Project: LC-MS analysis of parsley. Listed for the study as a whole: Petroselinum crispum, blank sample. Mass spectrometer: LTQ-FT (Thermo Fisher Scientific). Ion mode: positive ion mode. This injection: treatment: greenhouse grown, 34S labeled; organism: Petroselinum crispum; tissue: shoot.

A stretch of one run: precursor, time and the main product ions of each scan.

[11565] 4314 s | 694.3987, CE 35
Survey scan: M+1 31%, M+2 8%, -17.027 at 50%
237.2182 21
271.0286 25
304.7931 20
309.3458 14
315.0911 53
317.2544 13
339.2013 22
433.0590 19
448.9310 28
475.5674 25
498.1979 15
501.1691 13
517.8089 11
568.2329 28
571.2458 13
597.4169 66
607.4357 17
610.3171 18
613.8768 35
623.4328 23
635.1747 11
637.4146 29
642.4948 22
651.2075 12
658.1661 21
660.3284 72
663.2161 12
677.3394 100

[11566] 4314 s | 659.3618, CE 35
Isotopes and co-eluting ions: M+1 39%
241.2065 13
243.1105 9
259.1306 9
261.2658 9
271.1562 8
303.3519 19
315.3842 8
317.2273 9
333.2919 18
335.3817 79
341.3016 10
351.3404 26
353.3914 10
361.4005 12
369.2964 45
377.3408 33
387.3951 30
389.3400 10
405.3182 23
415.3402 11
419.3887 22
425.2706 16
443.3826 100
461.4484 73
479.3300 98
497.3139 31
627.4073 18
641.2829 20

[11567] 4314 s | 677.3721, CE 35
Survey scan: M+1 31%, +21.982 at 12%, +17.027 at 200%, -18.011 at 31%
214.0929 10
238.2422 13
348.9228 16
406.4957 13
415.0582 19
444.3709 28
454.5052 34
483.7853 17
496.9951 10
498.2304 20
507.0809 31
511.2288 17
512.4702 22
514.0854 9
515.6768 76
522.5490 14
545.7637 51
565.2409 20
570.3500 16
610.2070 45
619.2516 14
625.4897 87
637.0668 42
643.3478 21
660.5701 100
661.6329 10
666.4517 21

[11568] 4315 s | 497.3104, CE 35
173.0840 7
181.1083 7
182.9709 9
187.0825 11
195.1390 7
213.1434 8
241.2325 6
243.1502 12
261.2832 20
277.2303 6
303.2313 13
309.2136 8
313.1747 8
317.2849 9
333.3103 6
335.3535 100
351.2067 23
365.3657 11
369.2817 20
377.2397 12
387.2730 9
389.3673 11
405.2941 9
425.2485 9
431.4213 6
443.3781 36
461.4274 28
479.3187 55

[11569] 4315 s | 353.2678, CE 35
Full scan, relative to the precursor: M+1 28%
108.9469 1
121.1337 2
123.0810 3
130.9948 2
133.1105 2
135.0989 3
147.0904 3
149.0413 3
159.0952 5
163.1917 7
173.0626 5
174.9811 3
177.1045 4
179.1865 3
187.1523 4
201.1071 2
215.2017 1
217.1952 2
243.2385 39
245.1865 4
253.1046 2
261.2367 100
263.2746 4
279.1943 10
297.1964 3
317.1507 6
321.2699 1
335.2582 54

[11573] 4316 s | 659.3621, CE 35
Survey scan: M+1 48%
199.1808 9
211.2001 6
243.2545 9
261.2492 19
303.3336 11
309.2437 7
327.2724 11
333.3394 12
335.2411 77
341.2596 12
345.2570 12
349.2963 6
351.3006 38
359.3820 7
363.3943 7
369.3762 40
375.1138 7
377.3011 33
387.3237 16
389.2974 6
405.2361 18
419.3929 20
425.2512 14
443.3122 100
461.4105 62
479.3009 95
497.3143 29
641.1270 17

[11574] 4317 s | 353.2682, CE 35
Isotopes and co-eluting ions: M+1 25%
109.0532 3
121.0268 2
122.9829 4
131.1158 2
134.9569 3
136.9735 2
145.0034 2
147.0615 2
149.1707 4
151.0699 3
159.1020 5
161.0609 3
163.1292 6
164.9638 2
173.1666 5
177.1961 4
187.1805 3
215.2067 2
233.2816 2
243.2222 34
244.2327 4
245.2588 2
261.2046 100
263.2037 3
279.2084 10
295.2274 2
317.3270 6
335.2340 45

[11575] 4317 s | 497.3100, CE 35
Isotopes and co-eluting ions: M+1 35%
144.9972 6
159.1171 7
173.1137 10
185.2171 7
197.1454 7
199.0565 6
201.0898 6
213.0564 7
241.2205 6
243.2809 15
259.2749 6
273.1594 6
303.3540 10
315.2895 9
317.2684 11
327.3528 10
333.2598 10
335.3619 100
345.3638 9
351.3790 19
369.3610 20
377.3206 10
387.3039 8
405.3254 6
425.4401 6
443.3742 44
461.3515 39
479.2464 53

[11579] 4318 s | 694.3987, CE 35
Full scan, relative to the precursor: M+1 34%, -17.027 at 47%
227.9456 3
249.9475 2
261.1846 5
279.0931 4
293.2062 3
317.0801 2
321.2050 2
329.1969 3
335.3010 3
353.4382 5
355.3730 4
358.3584 100
382.1188 3
395.4764 2
412.1772 2
423.2249 3
439.8942 2
483.2809 2
534.5058 16
536.3561 2
561.4003 2
615.2476 71
615.8968 43
625.2474 3
636.1102 5
661.2678 5
677.3119 3
678.5612 7

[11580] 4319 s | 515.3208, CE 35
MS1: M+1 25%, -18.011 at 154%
222.1292 5
236.9789 9
238.0848 11
239.1603 5
268.8674 15
289.2207 7
311.1528 5
325.3615 6
327.0975 5
336.1657 10
341.1006 23
353.3943 7
358.2334 18
383.1611 6
385.2209 8
386.8461 7
407.4205 22
411.0621 5
413.4626 17
414.7421 9
419.3874 9
423.2907 13
432.8461 6
441.3158 50
467.1174 11
479.3760 10
497.2227 100
499.4726 7

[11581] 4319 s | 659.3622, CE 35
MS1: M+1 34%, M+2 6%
243.1705 18
260.2686 12
262.0200 11
303.3352 8
304.3176 11
306.3073 7
324.2954 10
328.3197 17
335.1859 35
336.3287 84
342.1064 9
345.3138 8
346.3431 16
352.3922 40
370.2898 26
378.3497 31
388.2345 20
419.6749 15
420.3946 14
426.2212 8
432.3191 12
443.3244 32
444.3215 100
462.3315 63
479.3791 22
480.3723 85
498.3641 50
642.3135 22

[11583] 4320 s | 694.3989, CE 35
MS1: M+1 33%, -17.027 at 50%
228.2462 2
279.0323 2
313.1882 1
321.1493 2
334.9312 2
341.0988 1
358.3934 100
380.1049 1
385.3004 3
425.4861 2
439.3909 2
499.2962 1
516.6595 1
534.7097 6
547.0280 1
588.4658 4
597.5846 1
598.6846 2
608.8676 1
615.3054 75
616.0018 25
638.6215 1
646.5333 2
659.4000 2
678.0455 2
679.1176 3

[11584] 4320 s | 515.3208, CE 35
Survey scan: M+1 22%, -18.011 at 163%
209.0507 9
253.2243 24
279.2523 8
299.1620 17
311.3245 17
318.1464 8
338.9354 8
353.1860 61
358.1245 44
369.1577 23
372.2925 9
380.8821 8
383.3557 8
385.2245 16
392.9070 8
422.3768 10
423.2267 13
441.2744 25
443.4367 22
451.9875 7
457.3180 23
461.4115 10
468.5704 26
479.1638 11
485.2584 12
497.3790 100
498.9823 19
506.4043 15

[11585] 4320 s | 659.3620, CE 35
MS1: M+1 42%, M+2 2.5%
219.0625 10
261.2789 9
302.8640 16
312.3182 9
327.3823 9
328.2397 17
335.3134 44
336.3030 57
351.1840 12
352.3079 25
354.3133 15
370.0710 57
377.4122 21
378.3781 26
388.4024 14
419.6666 8
420.3876 24
426.4045 14
432.4890 9
443.2386 20
444.2867 100
461.2672 19
462.4132 80
479.2832 45
480.4081 89
498.2513 50
588.4905 9
642.3568 19

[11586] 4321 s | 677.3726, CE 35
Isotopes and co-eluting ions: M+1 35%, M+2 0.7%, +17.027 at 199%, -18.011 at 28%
271.1563 100
347.3889 13
364.9808 19
397.2407 13
416.3403 9
421.1622 30
427.1651 10
448.1866 9
465.4254 10
469.0892 9
479.3555 12
528.9516 36
542.0473 25
544.7043 16
547.4106 13
561.3619 10
579.3707 15
583.5762 24
605.1720 16
619.2896 42
626.3371 11
629.2127 35
633.4759 42
634.6825 22
643.4088 11
644.2305 9
661.2910 69
671.0468 17

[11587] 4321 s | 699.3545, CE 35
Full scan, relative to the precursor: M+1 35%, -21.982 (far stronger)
347.2666 3
365.2398 7
421.2298 4
537.4013 100
538.4252 12

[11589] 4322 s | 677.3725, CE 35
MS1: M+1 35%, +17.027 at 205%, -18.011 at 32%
214.8229 10
242.9346 12
271.2082 100
301.2505 8
302.2201 11
419.3986 15
429.0556 9
433.3057 38
435.2329 8
451.2632 8
455.1951 9
457.0614 11
462.2221 8
463.3158 47
519.6105 8
520.5669 11
523.3873 19
530.6899 20
535.5822 7
539.9490 8
541.2001 11
549.6573 7
577.3525 8
592.9493 9
593.6044 7
629.2659 16
649.5414 10
660.4521 9

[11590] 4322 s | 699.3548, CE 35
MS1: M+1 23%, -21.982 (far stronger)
347.1263 3
365.2097 8
421.2245 4
537.3246 100
538.3216 14

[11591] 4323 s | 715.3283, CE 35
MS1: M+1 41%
235.1030 28
241.1868 31
311.1926 18
335.2146 69
362.9502 23
366.1010 31
367.2388 31
369.4063 29
381.1284 38
403.3480 36
454.9155 29
455.5251 30
467.4230 71
510.6081 30
513.3240 19
532.3242 18
541.3633 35
553.5185 49
561.8107 37
563.0649 18
583.4487 49
584.4407 22
586.3203 43
587.5452 20
601.6479 28
669.1815 24
679.4248 29
696.2000 100

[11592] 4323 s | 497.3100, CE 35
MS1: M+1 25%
149.1006 7
186.0166 7
199.2106 10
244.2723 12
261.2929 13
262.2991 13
290.3483 7
316.2234 12
317.9555 9
328.2809 9
335.3054 39
336.3003 100
341.3665 10
346.3816 7
352.3853 22
357.9619 10
359.2361 9
364.2417 8
370.3562 29
388.4773 8
402.6924 7
406.3374 10
426.4683 8
432.3909 8
444.3763 65
462.4091 46
480.3808 77
481.1747 7

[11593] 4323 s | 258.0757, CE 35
76.9415 6
83.9055 5
96.9955 7
100.9995 12
108.8942 20
114.1144 6
134.1590 10
143.0774 12
146.0470 8
149.9542 4
158.1512 24
159.1324 9
166.0766 8
173.0904 4
179.1992 8
183.1192 13
200.2196 7
202.0093 4
210.0040 9
211.1803 8
215.1300 16
216.1147 30
230.1491 24
230.8833 7
239.2556 40
240.2272 100
241.2193 10
248.8922 4

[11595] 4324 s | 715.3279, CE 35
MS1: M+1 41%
271.0900 11
309.3205 11
351.1380 25
355.3326 12
394.0964 19
397.4001 23
426.2761 12
427.5252 11
455.0649 20
455.7623 17
463.4744 16
506.8788 16
539.3877 14
541.3887 11
543.2346 15
553.1786 100
555.5644 22
567.4435 12
571.4914 23
582.1150 18
585.4797 12
591.3298 16
636.6306 15
653.3685 16
655.5766 11
670.8987 34
696.9053 41
697.5248 25

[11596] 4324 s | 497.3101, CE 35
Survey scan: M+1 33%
173.0844 5
216.1866 9
243.1381 9
244.2504 10
260.2318 6
262.1622 29
292.1426 5
304.3334 11
314.0347 6
315.1187 6
318.1960 10
328.3976 7
334.3878 10
335.3075 29
336.2698 100
342.3970 10
346.3820 8
352.2452 16
358.2928 9
370.3463 25
378.3487 8
388.3210 9
390.3288 7
406.3172 7
426.2126 6
444.4099 41
462.3674 45
480.3534 77

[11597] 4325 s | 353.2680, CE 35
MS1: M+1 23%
122.0751 2
123.1041 2
124.0344 2
132.1337 2
135.9982 2
145.0705 2
147.1420 2
149.0746 2
150.1466 3
164.1525 4
173.0522 3
174.1757 4
178.2260 2
188.2146 3
216.0519 2
244.2244 29
246.0648 2
261.1650 22
262.1668 100
264.1649 3
279.3389 4
280.2971 10
298.1841 2
313.1513 7
318.2649 5
326.2928 10
331.0617 2
336.3055 83

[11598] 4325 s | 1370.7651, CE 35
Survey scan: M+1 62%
624.9591 100
964.1813 84
1203.0927 76
1355.7954 43

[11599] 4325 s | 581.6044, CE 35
226.1492 6
267.9463 6
287.1777 12
293.2696 7
307.2172 6
309.0363 14
313.2684 13
328.2296 7
358.1987 14
364.9014 8
388.1409 7
395.2034 7
408.2441 8
409.4673 12
411.1847 15
423.4787 10
447.3329 8
495.7859 7
521.2392 19
522.6409 13
523.5303 9
535.4286 7
537.3304 10
546.3843 11
550.5966 7
563.3028 100
563.9097 10
564.9086 11

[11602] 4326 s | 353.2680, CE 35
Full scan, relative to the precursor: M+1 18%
121.0229 1
124.0734 2
135.0614 2
136.1034 1
148.0139 2
150.1616 1
152.0334 1
161.1825 1
163.1929 2
164.1000 4
173.1332 3
175.2096 1
178.1449 2
180.1559 2
188.1068 2
192.1634 2
216.1774 2
244.2617 30
246.0988 2
261.2079 12
262.2074 100
264.3005 3
280.3384 9
298.2464 1
313.2664 9
318.3246 10
331.1030 3
336.2934 90

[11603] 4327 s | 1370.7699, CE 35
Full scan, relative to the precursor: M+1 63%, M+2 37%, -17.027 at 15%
430.0737 46
699.5128 100
844.3962 39
1046.7922 36

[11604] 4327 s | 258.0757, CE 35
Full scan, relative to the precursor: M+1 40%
81.0681 7
98.1028 5
104.1342 9
108.8945 6
131.8801 8
135.1727 6
144.0710 4
152.1228 5
154.8873 5
163.8894 6
168.9975 5
173.1557 9
187.8731 6
199.9777 5
201.9840 14
208.1774 7
211.1499 7
213.2529 9
216.0430 29
217.1010 6
221.9728 5
229.1855 30
230.1380 37
237.2605 15
238.1284 8
239.1960 64
240.1071 100
241.2019 13

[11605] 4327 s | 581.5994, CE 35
182.1615 13
239.1273 15
285.1714 11
329.3174 16
334.9401 20
357.9481 22
380.3369 25
391.7177 18
393.2264 32
405.0651 15
416.3846 17
417.0067 13
419.3416 24
423.4222 16
449.3367 25
455.3539 11
467.4667 18
472.2883 12
476.1213 20
476.9837 15
509.7383 44
521.2469 31
523.5598 28
527.9209 17
535.0529 13
545.5898 27
549.1266 12
563.3388 100

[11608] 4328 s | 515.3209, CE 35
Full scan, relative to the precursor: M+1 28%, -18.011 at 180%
184.0278 57
216.1048 4
262.2875 7
281.1644 5
306.2266 4
342.1529 4
353.2687 3
358.9177 7
400.1285 3
411.3201 3
429.1180 4
442.4149 7
454.5218 3
456.2252 5
457.4642 10
467.3465 15
470.4401 8
473.3770 7
474.9890 4
480.8508 5
485.9756 7
487.7457 4
488.3994 4
492.5602 16
498.2153 100
499.1288 18
501.2213 4
506.7998 5

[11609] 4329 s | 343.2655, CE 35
236.1619 4
244.7775 2
307.2076 3
314.2970 2
315.3880 1
325.1685 100

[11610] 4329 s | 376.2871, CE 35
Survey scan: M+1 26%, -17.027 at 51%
109.1020 15
139.0522 12
145.8426 12
163.2133 5
169.0889 6
183.0411 17
186.9140 5
195.0350 10
197.1775 8
247.0698 5
272.3406 23
284.2455 7
290.2263 9
299.0063 7
300.2647 6
301.8917 20
307.0456 6
316.7914 25
325.3858 9
326.9858 36
330.2596 31
331.6664 32
339.9567 16
340.9874 67
346.0134 8
348.1800 8
357.8810 94
358.8355 100

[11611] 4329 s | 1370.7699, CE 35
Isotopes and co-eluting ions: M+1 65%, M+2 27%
699.3900 100
1118.3059 84
1209.7767 50
1350.7214 58

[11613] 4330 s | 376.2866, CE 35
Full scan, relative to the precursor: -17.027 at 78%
159.9651 7
165.0623 15
181.0967 9
216.0306 23
234.2929 9
243.0057 21
273.1596 9
300.2530 13
303.2815 8
307.2613 19
312.3021 8
315.1585 12
315.9429 7
317.1980 29
331.1823 5
332.2984 10
340.1706 16
340.8339 28
345.4012 10
349.2998 7
351.1276 8
358.0094 100
358.9790 68
361.1418 5

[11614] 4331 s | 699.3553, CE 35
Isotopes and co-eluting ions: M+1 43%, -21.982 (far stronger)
259.0525 2
347.0999 4
348.1066 1
365.2150 10
366.1837 3
421.1520 4
422.3574 2
528.7715 1
537.4078 100
538.3932 83
539.4288 9
583.9244 1
681.6912 1

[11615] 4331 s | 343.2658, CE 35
236.0946 4
302.1476 1
307.2880 4
315.3074 1
325.2281 100

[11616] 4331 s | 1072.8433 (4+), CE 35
409.2339 24
508.2532 12
509.0113 11
787.5191 14
843.4434 22
845.8411 12
852.0876 14
852.8621 13
909.0704 36
910.0791 100
943.3638 14
992.1643 11
1088.3083 12
1108.2749 21
1170.3561 15
1178.5176 11
1211.7852 11
1225.7937 14
1234.6796 73
1235.6133 52
1236.5173 21
1259.7072 15
1260.5281 14
1283.8481 13
1293.1665 99
1501.8612 13
1662.4701 13
1934.8328 11

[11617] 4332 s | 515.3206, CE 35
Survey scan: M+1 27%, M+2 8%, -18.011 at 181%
184.0733 100
184.9128 4
216.1146 4
219.2259 3
283.2899 3
285.7406 16
328.1788 4
341.0640 13
368.3331 4
370.4218 4
390.1901 13
393.3276 3
397.3152 4
400.4523 5
406.3511 4
408.3975 6
416.1992 4
417.4001 6
421.3786 13
428.4998 3
435.1869 16
449.2866 4
460.0774 3
462.4919 9
480.8137 15
484.1168 5
498.3792 94
499.3624 28

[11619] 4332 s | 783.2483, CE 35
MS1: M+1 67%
255.2679 3
271.0347 1
283.1788 6
403.2765 100
519.0133 3
565.1353 5
607.1550 5
651.2902 30
697.1612 13
739.2376 4
765.1982 3

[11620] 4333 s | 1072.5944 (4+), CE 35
409.2038 26
579.7596 9
748.9440 8
844.5222 26
895.5398 10
901.4243 11
908.9178 73
909.6952 20
1006.6989 11
1054.8574 13
1075.0708 9
1226.0129 10
1234.7460 100
1235.6251 35
1236.4321 17
1254.5981 10
1258.5940 10
1292.6316 50
1301.1721 15
1303.0647 8
1322.2932 27
1365.0161 10
1391.8909 8
1422.3292 9
1502.2898 9
1688.3351 9
1751.9255 10
1961.0511 14

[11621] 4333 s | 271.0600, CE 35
77.0405 6
106.9391 5
108.9944 4
118.9997 11
121.0629 5
142.9801 7
147.0088 7
152.9851 71
156.9091 6
169.0874 6
171.0387 5
185.0846 5
193.1407 10
202.9650 97
207.2551 4
210.0848 6
211.0460 20
215.1542 5
216.8228 5
225.1426 19
226.1464 8
229.0485 28
229.9967 8
235.1591 13
243.0331 15
252.0306 14
253.1443 100
254.2075 6

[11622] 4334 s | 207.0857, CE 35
68.9940 8
82.9976 6
84.8897 1
88.9412 17
99.0719 2
111.0392 7
119.1613 2
123.0226 3
128.9886 31
132.9339 43
137.1081 2
145.0378 24
146.9004 24
149.1621 5
151.0498 75
160.9968 10
164.9011 9
166.0373 4
171.0339 2
175.0562 5
176.0292 24
177.1236 13
179.0428 15
186.1658 2
188.9517 100
190.0183 2
191.0690 9
192.1013 4

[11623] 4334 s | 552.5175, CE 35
181.0199 7
195.1722 8
248.0269 5
287.2507 5
302.1515 12
405.2880 100
419.1569 7
435.0879 6
438.4202 20
439.8182 12
444.2228 16
447.4324 12
449.7158 5
454.3582 7
471.5182 7
475.4764 7
476.4130 6
477.2567 19
481.1633 5
492.2401 12
494.3193 5
498.9088 10
507.2437 11
517.3633 8
520.9399 5
528.6382 7
534.1663 42
535.4232 16

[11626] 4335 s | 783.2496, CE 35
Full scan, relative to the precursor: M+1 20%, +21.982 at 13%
255.1343 2
283.0763 4
284.2019 4
403.2410 100
445.3156 1
519.0216 2
535.3353 1
565.1779 5
607.2057 4
633.2498 2
651.1103 35
697.0738 12
739.1961 3
765.5158 1

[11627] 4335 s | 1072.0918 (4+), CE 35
368.5269 8
568.8688 12
579.4885 14
780.3255 21
827.0415 8
837.4500 12
843.5138 31
844.4177 20
908.6718 100
909.4850 26
998.9641 11
1012.0023 14
1016.6965 10
1054.5990 12
1060.8835 8
1169.1412 13
1192.0608 17
1194.3821 14
1210.7119 9
1234.4882 29
1235.2007 60
1259.3466 21
1292.4875 63
1321.6969 16
1454.6254 10
1537.3173 28
1611.3051 16
1863.9557 10

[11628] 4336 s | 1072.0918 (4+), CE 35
409.2595 9
778.7482 14
781.2907 11
843.1891 15
844.3086 21
908.7185 68
909.4697 56
1025.5513 18
1031.0631 12
1109.4304 18
1137.2260 11
1169.6819 19
1225.7114 8
1226.9871 19
1234.4742 29
1235.2893 100
1236.3500 12
1250.1439 11
1260.0763 19
1292.5386 83
1293.3213 49
1295.1255 11
1309.9167 12
1364.5499 11
1414.6036 9
1734.9163 8
1754.4919 11
1817.3630 11

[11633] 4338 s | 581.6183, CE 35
271.0622 28
276.2078 43
287.1014 82
351.3038 45
363.2017 36
365.3480 35
393.4286 35
407.2542 28
409.2912 27
416.8936 78
423.2426 28
455.1343 27
467.5530 35
493.3568 58
495.0205 28
499.7570 27
517.1642 40
520.9631 66
523.1714 42
536.3721 43
545.0107 68
550.3062 67
553.3942 38
562.6960 40
563.3242 100
564.4202 57
567.6570 36
572.3367 29

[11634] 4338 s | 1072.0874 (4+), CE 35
409.3765 19
486.1251 8
508.4923 14
799.5018 10
844.3130 11
845.4731 27
908.7988 36
909.6617 48
910.6133 18
964.6553 14
1050.4597 8
1107.8901 17
1147.5308 15
1170.0720 8
1187.7283 12
1210.4408 9
1215.6819 10
1234.7850 69
1235.7719 100
1236.7728 15
1260.0486 34
1260.6792 11
1293.2535 41
1299.9176 10
1322.3495 10
1365.0615 11
1547.2375 12
1818.1702 9

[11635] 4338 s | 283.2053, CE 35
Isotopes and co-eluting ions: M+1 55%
95.0693 6
106.9574 4
119.0782 8
121.0098 7
123.0098 4
135.0126 11
149.1877 5
157.1013 6
159.0890 8
161.1351 4
163.1118 4
169.1395 5
171.0881 6
173.0925 10
191.1801 10
195.1597 7
209.0121 24
211.1474 5
213.1650 12
223.1656 20
225.2444 23
227.2340 8
237.1953 31
239.2321 4
241.2107 14
247.2308 12
255.2387 36
265.1751 100

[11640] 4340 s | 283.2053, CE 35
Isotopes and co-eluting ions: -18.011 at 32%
109.0144 5
119.0540 5
120.9668 6
123.0431 5
133.0350 6
135.1651 5
145.0831 7
147.1406 6
149.1729 5
157.1637 7
159.0170 5
171.0257 5
173.1455 18
177.0343 6
183.0970 10
191.0535 7
195.1185 11
209.1679 27
213.0595 5
223.1980 16
225.2013 23
227.2282 6
237.1161 33
239.2018 10
241.1520 17
247.2079 14
255.1358 40
265.2611 100
